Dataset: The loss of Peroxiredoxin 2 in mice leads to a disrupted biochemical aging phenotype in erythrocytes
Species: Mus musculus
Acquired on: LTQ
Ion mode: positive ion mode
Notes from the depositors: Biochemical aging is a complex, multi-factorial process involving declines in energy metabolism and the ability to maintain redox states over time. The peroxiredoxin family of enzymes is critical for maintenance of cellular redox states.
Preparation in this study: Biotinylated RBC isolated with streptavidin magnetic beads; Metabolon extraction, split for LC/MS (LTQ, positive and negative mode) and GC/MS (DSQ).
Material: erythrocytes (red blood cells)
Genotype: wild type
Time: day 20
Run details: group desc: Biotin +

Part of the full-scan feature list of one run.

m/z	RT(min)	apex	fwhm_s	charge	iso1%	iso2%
405.3	5.91	6.1e4	3	-	-	-
449.3	5.91	5.6e4	2	-	-	-
491.5	5.91	5.3e4	3	1	36	-
643.3	5.91	3.2e4	3	-	-	-
824.2	5.91	2.9e4	3	-	-	-
490.8	5.91	2.9e4	3	-	-	-
464.0	5.91	2.8e4	3	1	35	-
423.2	5.91	2.5e4	5	-	-	-
520.3	5.91	2.2e4	3	-	-	-
351.4	5.91	1.1e4	6	-	-	-
920.5	5.91	1.1e4	3	-	-	-
801.6	5.91	7.2e4	3	-	-	-
825.1	5.91	4.6e4	4	-	-	-
927.3	5.91	2.6e4	2	-	-	-
778.7	5.91	2.4e4	3	-	-	-
159.1	5.91	2.2e4	11	-	-	-
483.3	5.91	1.7e4	4	-	-	-
600.5	5.91	1.7e4	4	-	-	-
380.3	5.91	1.5e4	9	-	-	-
372.3	5.91	1.1e4	3	-	-	-
566.2	5.91	1.1e4	7	-	-	-
314.9	5.91	1.1e4	4	-	-	-
371.3	5.92	2.4e4	2	-	-	-
404.3	5.92	1.8e4	7	-	-	-
929.1	5.92	1.6e4	3	-	-	-
430.2	5.92	1.2e4	6	-	-	-
428.2	5.93	3.0e4	2	-	-	-
958.2	5.93	1.8e4	3	-	-	-
536.8	5.93	1.0e4	3	-	-	-
194.3	5.93	2.8e4	4	-	-	-
955.4	5.93	2.7e4	3	1	54	-
777.8	5.93	1.9e4	4	-	-	-
259.3	5.93	1.5e4	4	-	-	-
772.4	5.93	1.5e4	6	-	-	-
876.5	5.93	1.4e4	8	-	-	-
792.4	5.94	2.4e4	4	1	70	-
868.6	5.94	2.0e4	4	1	44	-
843.5	5.94	1.4e4	4	-	-	-
548.4	5.94	1.3e4	2	-	-	-
235.2	5.94	1.2e4	3	-	-	-
